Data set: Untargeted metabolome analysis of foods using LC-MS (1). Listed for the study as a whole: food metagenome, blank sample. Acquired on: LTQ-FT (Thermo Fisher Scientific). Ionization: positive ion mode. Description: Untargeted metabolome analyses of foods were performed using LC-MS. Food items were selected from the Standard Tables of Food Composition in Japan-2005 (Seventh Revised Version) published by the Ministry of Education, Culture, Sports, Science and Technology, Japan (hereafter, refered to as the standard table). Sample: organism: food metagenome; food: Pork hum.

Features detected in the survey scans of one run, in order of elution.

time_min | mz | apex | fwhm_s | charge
46.12 | 1057.543 | 1.0e5 | 17 | 1
46.12 | 1005.489 | 7.5e4 | 14 | -
46.12 | 1007.406 | 6.8e4 | 16 | -
46.12 | 1004.098 | 5.9e4 | 30 | -
46.15 | 964.143 | 1.8e5 | 16 | -
46.15 | 785.863 | 1.4e5 | 14 | 2
46.15 | 963.742 | 1.4e5 | 14 | 1
46.15 | 964.345 | 1.3e5 | 9 | -
46.15 | 1340.315 | 1.1e5 | 12 | -
46.15 | 1339.980 | 1.1e5 | 12 | 1
46.15 | 1174.961 | 9.6e4 | 19 | -
46.15 | 1340.648 | 9.5e4 | 10 | -
46.15 | 433.105 | 9.4e4 | 10 | -
46.15 | 964.546 | 8.0e4 | 25 | -
46.15 | 619.870 | 7.7e4 | 19 | 2
46.15 | 1038.014 | 5.4e4 | 19 | 1
46.15 | 737.430 | 5.3e4 | 9 | -
46.15 | 751.076 | 5.2e4 | 12 | 3
46.15 | 1004.386 | 5.2e4 | 17 | -
46.15 | 655.384 | 5.1e4 | 28 | 2
46.18 | 611.357 | 1.2e5 | 20 | -
46.18 | 1213.928 | 1.1e5 | 14 | 1
46.18 | 1023.245 | 7.9e4 | 18 | -
46.18 | 921.123 | 7.4e4 | 18 | -
46.18 | 910.699 | 7.0e4 | 10 | 2
46.18 | 1005.238 | 5.6e4 | 12 | 2
46.21 | 672.410 | 1.2e5 | 23 | 1
46.21 | 1007.120 | 1.1e5 | 18 | -
46.21 | 1010.465 | 8.2e4 | 9 | 1
46.21 | 709.993 | 7.5e4 | 14 | -
46.21 | 1238.738 | 6.3e4 | 18 | -
46.21 | 920.724 | 5.5e4 | 16 | -
46.24 | 868.218 | 1.2e5 | 22 | -
46.24 | 1175.135 | 8.8e4 | 14 | -
46.24 | 642.026 | 7.1e4 | 17 | 3
46.24 | 1040.566 | 6.5e4 | 20 | -
46.24 | 1007.547 | 6.4e4 | 25 | -
46.24 | 921.326 | 5.6e4 | 13 | -
46.27 | 1004.367 | 1.6e5 | 11 | -
46.27 | 1040.856 | 6.7e4 | 20 | -
46.27 | 1165.224 | 6.4e4 | 13 | 3
46.27 | 973.175 | 5.6e4 | 12 | -
46.27 | 1214.329 | 5.6e4 | 27 | -
46.27 | 770.082 | 5.1e4 | 9 | 3
46.30 | 1004.167 | 1.9e5 | 13 | -
46.30 | 973.675 | 1.6e5 | 13 | -
46.30 | 1003.968 | 1.5e5 | 15 | -
46.30 | 685.039 | 1.3e5 | 8 | 1
46.30 | 779.540 | 9.9e4 | 13 | -
46.30 | 1004.568 | 7.3e4 | 12 | -
46.30 | 1174.576 | 6.2e4 | 13 | 3
46.33 | 779.140 | 1.8e5 | 11 | -
46.33 | 924.491 | 1.4e5 | 24 | 2
46.33 | 973.425 | 1.4e5 | 12 | 2
46.33 | 779.341 | 1.3e5 | 13 | -
46.33 | 778.939 | 1.2e5 | 13 | 1
46.33 | 1003.767 | 1.2e5 | 11 | 1
46.37 | 596.335 | 5.6e4 | 28 | 2
46.40 | 923.259 | 1.6e5 | 17 | -
46.40 | 898.938 | 1.6e5 | 17 | 1
46.40 | 685.041 | 1.2e5 | 7 | 3
46.40 | 1203.922 | 8.3e4 | 17 | 3
46.40 | 1198.507 | 8.1e4 | 13 | -
46.40 | 974.175 | 8.0e4 | 13 | -
46.40 | 923.761 | 7.4e4 | 13 | -
46.40 | 922.884 | 7.2e4 | 9 | -
46.40 | 705.851 | 7.1e4 | 13 | -
46.43 | 663.781 | 1.4e5 | 13 | 2
46.43 | 1054.581 | 1.3e5 | 15 | -
46.43 | 1091.567 | 1.0e5 | 15 | 1
46.43 | 912.668 | 9.5e4 | 11 | -
46.43 | 912.918 | 7.7e4 | 13 | -
46.43 | 633.871 | 7.5e4 | 9 | -
46.43 | 1080.160 | 6.8e4 | 17 | -
46.43 | 1198.840 | 6.0e4 | 15 | -
46.43 | 1054.439 | 5.9e4 | 17 | -
46.43 | 1096.600 | 5.5e4 | 29 | -
46.43 | 1036.139 | 5.1e4 | 15 | -
46.46 | 1229.196 | 1.6e5 | 13 | 2
46.46 | 983.906 | 1.2e5 | 11 | -
46.46 | 984.106 | 1.1e5 | 13 | -
46.46 | 820.131 | 1.1e5 | 17 | -
46.46 | 1230.172 | 8.5e4 | 24 | 3
46.46 | 959.525 | 7.6e4 | 31 | -
46.46 | 1079.872 | 6.9e4 | 25 | -
46.46 | 820.674 | 6.8e4 | 17 | -
46.46 | 1036.290 | 6.3e4 | 9 | -
46.46 | 983.865 | 6.2e4 | 13 | -
46.46 | 946.528 | 5.7e4 | 15 | -
46.46 | 1016.897 | 5.4e4 | 17 | -
46.46 | 947.134 | 5.3e4 | 27 | -
46.46 | 776.140 | 5.3e4 | 28 | -
46.46 | 946.734 | 5.2e4 | 15 | -
46.46 | 947.333 | 5.1e4 | 7 | -
46.49 | 1017.500 | 1.8e5 | 15 | -
46.49 | 1055.583 | 1.5e5 | 19 | -
46.49 | 923.384 | 1.3e5 | 22 | -
46.49 | 1017.700 | 1.2e5 | 13 | -
46.49 | 819.964 | 1.2e5 | 17 | 2
46.49 | 820.786 | 9.9e4 | 17 | -
46.49 | 923.010 | 9.6e4 | 15 | 2
46.49 | 705.349 | 8.6e4 | 15 | -
46.49 | 1017.901 | 8.2e4 | 11 | -
46.49 | 820.299 | 8.1e4 | 17 | -
46.49 | 984.735 | 7.1e4 | 18 | -
46.49 | 1228.945 | 6.9e4 | 9 | -
46.49 | 946.934 | 6.7e4 | 17 | -
46.52 | 941.340 | 1.6e5 | 16 | -
46.52 | 633.370 | 1.3e5 | 20 | 2
46.52 | 1017.301 | 1.3e5 | 13 | -
46.52 | 641.883 | 9.5e4 | 20 | 2
46.52 | 694.925 | 8.7e4 | 15 | -
46.52 | 677.395 | 6.2e4 | 17 | -
46.52 | 1051.546 | 5.9e4 | 23 | -
46.55 | 1076.259 | 1.4e5 | 9 | -
46.55 | 1006.573 | 8.7e4 | 11 | -
46.55 | 1006.977 | 8.2e4 | 38 | -
46.55 | 1096.312 | 8.2e4 | 28 | -
46.55 | 1079.730 | 6.9e4 | 20 | -
46.55 | 1176.174 | 5.5e4 | 11 | -
46.58 | 923.134 | 1.7e5 | 22 | 2
46.58 | 1075.923 | 1.6e5 | 15 | 2
46.58 | 923.332 | 1.6e5 | 11 | -
46.58 | 844.968 | 1.3e5 | 13 | 2
46.58 | 853.317 | 1.3e5 | 13 | -
46.58 | 1081.307 | 1.2e5 | 11 | -
46.58 | 1080.015 | 1.1e5 | 13 | -
46.58 | 1175.669 | 1.1e5 | 13 | -
46.58 | 1023.926 | 9.0e4 | 16 | -
46.58 | 1279.223 | 8.8e4 | 11 | 2
46.58 | 1175.923 | 8.1e4 | 11 | -
46.58 | 853.652 | 7.8e4 | 13 | -
46.58 | 922.505 | 7.8e4 | 20 | -
46.58 | 1096.455 | 6.8e4 | 29 | -
46.58 | 1262.024 | 6.2e4 | 23 | -
46.58 | 1051.415 | 6.1e4 | 15 | -
46.58 | 784.448 | 6.0e4 | 9 | -
46.58 | 613.799 | 6.0e4 | 40 | -
46.58 | 1060.985 | 5.8e4 | 16 | -
46.58 | 959.647 | 5.3e4 | 35 | -
46.61 | 1081.593 | 1.7e5 | 18 | 1
46.61 | 1279.474 | 1.5e5 | 13 | 2
46.61 | 940.337 | 9.7e4 | 13 | -
46.61 | 1075.753 | 8.9e4 | 18 | 3
46.61 | 853.149 | 8.3e4 | 16 | 3
46.61 | 1060.583 | 5.8e4 | 19 | -
46.61 | 646.285 | 5.2e4 | 12 | -
46.61 | 923.935 | 5.2e4 | 11 | -
46.64 | 957.398 | 1.7e5 | 16 | -
46.64 | 1081.735 | 1.3e5 | 18 | -
46.64 | 1081.878 | 1.2e5 | 18 | -
46.64 | 1081.449 | 1.1e5 | 21 | -
46.64 | 1082.023 | 8.7e4 | 29 | -
46.64 | 1006.376 | 8.4e4 | 9 | -
46.64 | 923.732 | 7.8e4 | 16 | -
46.64 | 664.313 | 6.1e4 | 14 | -
46.64 | 851.576 | 6.0e4 | 18 | -
46.64 | 1023.524 | 5.2e4 | 9 | -
46.67 | 957.149 | 1.3e5 | 12 | 2
46.67 | 957.775 | 1.2e5 | 18 | -
46.67 | 1193.652 | 8.5e4 | 16 | -
46.67 | 1022.986 | 7.4e4 | 26 | -
46.67 | 1035.575 | 6.3e4 | 12 | -
46.67 | 1009.121 | 5.9e4 | 10 | -
46.67 | 1193.490 | 5.5e4 | 25 | 3
46.70 | 851.132 | 1.2e5 | 12 | -
46.70 | 851.019 | 1.1e5 | 16 | -
46.70 | 1275.698 | 7.4e4 | 16 | -
46.70 | 1410.520 | 7.4e4 | 9 | -
46.70 | 850.909 | 7.0e4 | 18 | 3
46.70 | 1193.976 | 6.6e4 | 22 | -
46.70 | 1262.196 | 6.4e4 | 16 | -
46.73 | 1093.597 | 1.8e5 | 25 | -
46.73 | 957.525 | 1.5e5 | 23 | -
46.73 | 1023.697 | 8.9e4 | 26 | -
46.73 | 1218.912 | 8.8e4 | 25 | -
46.73 | 1066.671 | 8.8e4 | 22 | -
46.73 | 957.901 | 8.8e4 | 12 | -
46.73 | 1082.162 | 7.5e4 | 21 | -
46.73 | 1261.858 | 7.4e4 | 14 | -
46.73 | 1035.324 | 6.4e4 | 12 | 2
46.73 | 1023.257 | 6.3e4 | 9 | -
46.76 | 1067.046 | 9.5e4 | 22 | -
46.76 | 919.008 | 9.3e4 | 12 | -
46.76 | 1023.133 | 8.8e4 | 16 | -
46.76 | 918.757 | 8.5e4 | 12 | 2
46.76 | 895.615 | 8.3e4 | 20 | -
46.76 | 688.373 | 7.9e4 | 14 | 2
46.76 | 1136.341 | 6.4e4 | 24 | -
46.76 | 1136.467 | 6.3e4 | 38 | -
46.76 | 1082.299 | 5.9e4 | 12 | -
46.76 | 1023.839 | 5.7e4 | 22 | -
46.76 | 1193.310 | 5.5e4 | 16 | 2
46.79 | 1023.277 | 8.6e4 | 19 | -
46.79 | 1023.550 | 8.3e4 | 12 | -
46.79 | 663.897 | 7.1e4 | 22 | 2
46.79 | 1200.248 | 5.7e4 | 11 | -
46.79 | 1010.413 | 5.2e4 | 24 | -
46.82 | 966.949 | 2.0e5 | 13 | -
46.82 | 655.383 | 1.1e5 | 20 | 2
46.82 | 967.150 | 1.0e5 | 16 | -
46.82 | 1046.716 | 7.9e4 | 11 | -
46.82 | 1047.002 | 7.9e4 | 15 | -
46.82 | 1067.172 | 7.6e4 | 25 | -
46.82 | 1136.715 | 7.6e4 | 14 | -
46.82 | 687.848 | 7.2e4 | 8 | 2
46.82 | 909.474 | 6.6e4 | 24 | -
46.82 | 899.933 | 6.0e4 | 9 | -
46.82 | 1046.399 | 6.0e4 | 16 | -
46.85 | 1066.799 | 1.1e5 | 17 | 2
46.85 | 1066.926 | 8.8e4 | 19 | -
46.85 | 1046.429 | 7.4e4 | 16 | -
46.85 | 853.539 | 7.0e4 | 15 | -
46.85 | 800.920 | 6.8e4 | 13 | 1
46.85 | 966.147 | 5.8e4 | 15 | -
46.85 | 1046.567 | 5.1e4 | 11 | -
46.88 | 801.422 | 1.2e5 | 15 | -
46.88 | 801.171 | 1.1e5 | 17 | 2
46.88 | 948.600 | 1.1e5 | 20 | -
46.88 | 1121.572 | 5.6e4 | 31 | -
46.91 | 1219.343 | 9.3e4 | 18 | -
46.91 | 939.954 | 8.0e4 | 13 | 2
46.91 | 940.206 | 7.3e4 | 10 | -
46.91 | 1252.603 | 6.2e4 | 12 | 3
46.91 | 1028.516 | 6.0e4 | 15 | 2
46.91 | 1066.546 | 6.0e4 | 25 | -
46.91 | 851.109 | 5.8e4 | 10 | -
46.91 | 853.737 | 5.3e4 | 20 | -
46.91 | 1219.630 | 5.2e4 | 22 | -
46.94 | 1311.626 | 1.2e5 | 13 | 1
46.94 | 682.171 | 7.3e4 | 24 | -
46.98 | 808.936 | 8.8e4 | 13 | 2
46.98 | 975.519 | 8.4e4 | 20 | 1
46.98 | 1094.745 | 7.5e4 | 17 | -
46.98 | 853.836 | 5.2e4 | 17 | -
47.01 | 808.685 | 5.5e4 | 13 | 2
47.01 | 1029.842 | 5.2e4 | 15 | -
47.04 | 1219.200 | 8.8e4 | 20 | -
47.04 | 1084.016 | 8.6e4 | 13 | -
47.04 | 948.376 | 8.1e4 | 19 | -
47.04 | 1148.657 | 7.6e4 | 18 | -
47.04 | 1083.818 | 6.5e4 | 13 | -
47.04 | 996.952 | 6.2e4 | 19 | -
47.07 | 1083.614 | 9.5e4 | 11 | -
47.10 | 1148.251 | 1.2e5 | 11 | -
47.10 | 1148.051 | 9.8e4 | 11 | -
47.10 | 738.450 | 8.4e4 | 49 | 2
47.10 | 677.396 | 8.1e4 | 21 | 2
47.10 | 1121.320 | 8.0e4 | 9 | -
47.10 | 973.241 | 7.0e4 | 7 | -
47.13 | 776.541 | 1.4e5 | 11 | -
47.13 | 1196.658 | 9.8e4 | 11 | -
47.13 | 685.910 | 8.2e4 | 18 | 2
47.13 | 1029.508 | 6.5e4 | 20 | -
47.13 | 1068.602 | 5.8e4 | 13 | -
47.16 | 969.176 | 1.3e5 | 13 | -
47.16 | 797.774 | 1.2e5 | 13 | 3
47.16 | 775.541 | 1.1e5 | 20 | -
47.16 | 1146.214 | 1.1e5 | 26 | -
47.16 | 865.681 | 9.1e4 | 13 | -
47.16 | 865.930 | 7.6e4 | 9 | -
47.19 | 601.318 | 1.4e5 | 14 | -
47.19 | 821.452 | 1.4e5 | 13 | 3
47.19 | 917.748 | 1.1e5 | 19 | -
47.19 | 1054.805 | 7.9e4 | 13 | -
47.19 | 1068.849 | 6.9e4 | 14 | -
47.19 | 938.805 | 6.6e4 | 11 | -
47.19 | 1231.680 | 6.2e4 | 11 | 2
47.19 | 1146.973 | 5.2e4 | 16 | -
47.22 | 956.260 | 1.4e5 | 19 | -
47.22 | 1032.100 | 1.2e5 | 22 | -
47.22 | 1146.464 | 1.2e5 | 24 | -
47.22 | 1019.299 | 1.2e5 | 16 | -
47.22 | 1146.589 | 1.2e5 | 24 | -
47.22 | 801.450 | 1.0e5 | 11 | 2
47.22 | 917.473 | 8.8e4 | 34 | -
47.22 | 865.789 | 7.4e4 | 21 | 3
47.22 | 938.662 | 7.1e4 | 22 | -
47.22 | 642.969 | 5.7e4 | 7 | -
47.22 | 1094.435 | 5.3e4 | 21 | 3
47.25 | 775.742 | 1.9e5 | 7 | 1
47.25 | 981.528 | 1.8e5 | 17 | -
47.25 | 1094.939 | 1.2e5 | 14 | -
47.25 | 938.362 | 1.2e5 | 16 | -
47.25 | 1474.000 | 1.1e5 | 17 | -
47.25 | 1473.712 | 1.0e5 | 12 | -
47.25 | 1095.272 | 1.0e5 | 16 | -
47.25 | 1146.563 | 9.9e4 | 14 | -
47.25 | 632.894 | 9.4e4 | 14 | 2
47.25 | 1019.523 | 8.6e4 | 12 | -
47.25 | 1032.199 | 8.6e4 | 14 | -
47.25 | 1310.099 | 8.1e4 | 9 | -
47.25 | 1146.841 | 7.9e4 | 16 | -
47.25 | 1310.241 | 7.5e4 | 26 | -
47.25 | 1474.285 | 7.2e4 | 15 | -
47.25 | 957.818 | 6.7e4 | 14 | -
47.25 | 938.179 | 6.4e4 | 12 | 3
47.28 | 1230.912 | 1.6e5 | 17 | -
47.28 | 957.150 | 1.5e5 | 20 | -
47.28 | 981.277 | 1.4e5 | 21 | 2
47.28 | 1031.989 | 1.2e5 | 16 | -
47.28 | 1146.439 | 1.1e5 | 12 | -
47.28 | 917.497 | 1.1e5 | 19 | 2
47.28 | 1146.777 | 1.0e5 | 22 | -
47.28 | 938.272 | 8.6e4 | 16 | -
47.28 | 601.819 | 8.4e4 | 18 | -
47.28 | 917.271 | 8.3e4 | 17 | -
47.28 | 1289.875 | 8.2e4 | 20 | -
47.28 | 1146.890 | 7.9e4 | 17 | -
47.28 | 1309.955 | 7.4e4 | 23 | -
47.28 | 1135.330 | 5.9e4 | 9 | -
47.28 | 976.295 | 5.2e4 | 9 | -
47.31 | 1076.791 | 2.0e5 | 19 | -
47.31 | 1076.670 | 1.3e5 | 15 | 2
47.31 | 1146.666 | 1.2e5 | 12 | -
47.31 | 1019.185 | 1.2e5 | 10 | -
47.31 | 1076.541 | 1.2e5 | 22 | 2
47.31 | 1019.078 | 1.1e5 | 24 | -
47.31 | 1146.712 | 1.0e5 | 21 | -
47.31 | 1031.796 | 1.0e5 | 17 | 2
47.31 | 1135.583 | 8.8e4 | 19 | -
47.31 | 1212.822 | 8.4e4 | 8 | 3
47.31 | 1289.619 | 8.2e4 | 12 | -
47.31 | 1101.983 | 7.4e4 | 11 | -
47.31 | 1230.047 | 7.3e4 | 15 | -
47.31 | 1019.413 | 7.2e4 | 17 | -
47.31 | 1259.405 | 6.7e4 | 7 | -
47.31 | 595.005 | 6.5e4 | 10 | -
47.31 | 1121.948 | 6.2e4 | 13 | 2
47.31 | 760.964 | 5.9e4 | 17 | -
47.31 | 1039.997 | 5.9e4 | 10 | -
47.31 | 956.927 | 5.1e4 | 8 | -
47.33 | 1130.374 | 2.0e5 | 28 | -
47.33 | 1130.625 | 1.7e5 | 15 | -
47.33 | 1130.500 | 1.2e5 | 35 | -
47.33 | 861.736 | 1.2e5 | 10 | -
47.33 | 1031.897 | 1.2e5 | 22 | -
47.33 | 880.208 | 1.2e5 | 13 | -
47.33 | 1224.107 | 1.0e5 | 15 | -
47.33 | 1230.194 | 9.6e4 | 17 | 1
47.33 | 1009.627 | 9.0e4 | 12 | -
47.33 | 1130.995 | 8.3e4 | 18 | -
47.33 | 861.635 | 7.1e4 | 8 | -
47.33 | 1223.961 | 6.3e4 | 18 | -
47.33 | 1164.485 | 6.1e4 | 12 | -
47.33 | 539.598 | 5.9e4 | 10 | -
47.36 | 1146.336 | 2.0e5 | 19 | -
47.36 | 957.374 | 1.4e5 | 18 | -
47.36 | 1291.572 | 1.3e5 | 22 | -
47.36 | 957.594 | 1.1e5 | 13 | -
47.36 | 1292.287 | 1.0e5 | 17 | -
47.36 | 957.708 | 9.8e4 | 13 | -
47.36 | 1224.824 | 9.5e4 | 22 | -
47.36 | 948.742 | 8.6e4 | 18 | -
47.36 | 861.836 | 8.5e4 | 18 | -
47.36 | 1121.142 | 8.3e4 | 18 | -
47.36 | 1224.681 | 7.6e4 | 12 | -
47.36 | 904.797 | 7.4e4 | 15 | -
47.36 | 1135.834 | 6.9e4 | 13 | -
47.36 | 1135.705 | 6.2e4 | 13 | -
47.36 | 780.885 | 6.0e4 | 10 | 2
47.36 | 908.668 | 5.6e4 | 13 | -
47.36 | 857.375 | 5.5e4 | 13 | -
47.36 | 1101.723 | 5.3e4 | 28 | -
47.39 | 716.437 | 1.7e5 | 22 | 2
47.39 | 1291.711 | 1.5e5 | 8 | -
47.39 | 957.486 | 1.5e5 | 15 | -
47.39 | 1224.391 | 1.5e5 | 17 | -
47.39 | 1039.854 | 1.1e5 | 17 | -
47.39 | 1291.424 | 1.1e5 | 25 | -
47.39 | 1347.619 | 1.1e5 | 30 | -
47.39 | 1005.107 | 1.0e5 | 20 | -
47.39 | 952.417 | 1.0e5 | 18 | 3
47.39 | 982.029 | 8.3e4 | 22 | -
47.39 | 904.499 | 7.3e4 | 20 | -
47.39 | 572.345 | 7.2e4 | 17 | -
47.39 | 1009.740 | 6.9e4 | 12 | -
47.39 | 979.537 | 5.1e4 | 14 | -
47.42 | 933.199 | 1.4e5 | 32 | -
47.42 | 948.816 | 1.4e5 | 18 | -
47.42 | 1071.342 | 1.3e5 | 18 | -
47.42 | 1039.567 | 1.3e5 | 16 | -
47.42 | 933.120 | 1.3e5 | 32 | -
47.42 | 1231.055 | 1.2e5 | 17 | -
47.42 | 981.222 | 9.7e4 | 8 | -
47.42 | 966.689 | 9.7e4 | 11 | -
47.42 | 966.491 | 9.7e4 | 8 | -
47.42 | 1130.125 | 9.0e4 | 41 | -
47.42 | 1129.995 | 8.4e4 | 22 | -
47.42 | 1032.392 | 8.3e4 | 22 | -
47.42 | 938.453 | 8.2e4 | 17 | -
47.42 | 1071.592 | 7.8e4 | 10 | -
47.42 | 1135.458 | 7.8e4 | 20 | -
47.42 | 1348.061 | 6.6e4 | 12 | -
47.42 | 1056.857 | 6.5e4 | 15 | -
47.42 | 1076.594 | 5.9e4 | 8 | 3
47.42 | 1361.840 | 5.8e4 | 13 | -
47.42 | 1040.138 | 5.6e4 | 14 | -
47.45 | 1130.249 | 1.6e5 | 35 | 2
47.45 | 1291.857 | 1.5e5 | 18 | -
